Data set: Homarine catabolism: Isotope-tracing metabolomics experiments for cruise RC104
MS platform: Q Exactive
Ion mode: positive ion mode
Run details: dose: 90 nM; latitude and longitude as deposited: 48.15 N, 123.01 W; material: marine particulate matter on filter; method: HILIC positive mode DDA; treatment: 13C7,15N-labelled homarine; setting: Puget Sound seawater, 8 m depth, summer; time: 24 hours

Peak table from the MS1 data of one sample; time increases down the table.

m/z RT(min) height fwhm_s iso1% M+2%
138.0548 9.97 2.2e5 7 - -
213.0984 9.97 1.7e5 116 - -
136.0755 9.97 1.4e5 19 14 -
155.0815 9.97 1.1e5 9 - -
146.0754 9.97 9.8e4 8 - -
194.1176 9.97 8.3e4 151 - -
113.1076 9.99 3.1e5 212 - -
131.7103 9.99 1.0e5 15 - -
132.4953 9.99 9.1e4 16 - -
160.0968 10.01 9.1e5 16 9 -
155.0103 10.01 1.4e5 39 - -
165.0546 10.01 9.4e4 26 - -
182.0812 10.03 5.7e5 23 11 -
60.0653 10.05 9.6e4 7 - -
148.0426 10.07 3.8e5 14 6 -
145.0607 10.09 6.9e5 32 - -
137.0513 10.09 2.8e5 10 - -
135.0752 10.18 1.1e5 8 - -
169.1063 10.18 8.4e4 22 - -
135.0473 10.22 1.5e8 16 6 5
136.0468 10.22 1.3e6 15 - -
134.6426 10.22 2.3e5 9 - -
160.1332 10.24 8.3e5 15 7 -
135.4540 10.24 2.2e5 9 - -
60.0645 10.24 1.5e5 86 - -
163.1328 10.24 1.4e5 136 - -
146.1175 10.26 8.4e6 18 8 -
162.1124 10.26 5.2e6 21 7 1
118.0865 10.26 8.3e5 5 - -
63.0270 10.26 3.5e5 16 - -
138.0550 10.26 1.5e5 7 - -
130.0630 10.33 2.0e5 7 - -
129.0659 10.36 2.8e7 16 6 -
100.0397 10.38 3.1e5 15 - -
130.0630 10.38 2.0e5 9 - -
135.4541 10.38 8.2e4 8 - -
236.1491 10.42 1.3e7 17 11 1
721.0550 10.42 1.5e5 42 - -
161.0921 10.45 1.6e6 23 7 -
144.0655 10.45 5.1e5 23 8 -
